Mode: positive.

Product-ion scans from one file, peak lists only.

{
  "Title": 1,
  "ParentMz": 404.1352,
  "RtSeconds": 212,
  "data": [[404.1362, 999]]
}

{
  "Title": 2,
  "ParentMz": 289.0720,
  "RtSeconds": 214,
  "data": [[289.0726, 999]]
}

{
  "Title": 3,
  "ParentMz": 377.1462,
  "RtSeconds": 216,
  "data": [[377.1465, 999]]
}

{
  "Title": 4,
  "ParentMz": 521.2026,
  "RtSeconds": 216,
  "data": [[521.2023, 999]]
}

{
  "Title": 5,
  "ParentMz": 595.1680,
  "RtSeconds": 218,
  "data": [[595.1675, 999]]
}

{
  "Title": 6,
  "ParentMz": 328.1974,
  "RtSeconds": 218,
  "data": [[283.1753, 999], [73.0282, 915]]
}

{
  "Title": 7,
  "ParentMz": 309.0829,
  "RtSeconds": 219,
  "data": [[309.0819, 999]]
}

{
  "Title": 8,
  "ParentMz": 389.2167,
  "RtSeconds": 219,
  "data": [[389.2181, 999]]
}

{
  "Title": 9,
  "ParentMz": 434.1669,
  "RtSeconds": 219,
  "data": [[434.1668, 999]]
}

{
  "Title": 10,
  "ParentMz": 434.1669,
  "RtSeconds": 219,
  "data": [[434.1715, 543], [309.0873, 269], [273.0657, 288], [163.0615, 276], [145.0508, 575], [129.0193, 685], [127.0404, 328], [111.0081, 544], [97.0293, 258], [91.0549, 999], [85.0289, 530]]
}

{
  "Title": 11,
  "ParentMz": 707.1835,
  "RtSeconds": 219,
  "data": [[707.1833, 999]]
}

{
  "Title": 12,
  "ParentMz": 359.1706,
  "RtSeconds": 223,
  "data": [[359.1708, 999]]
}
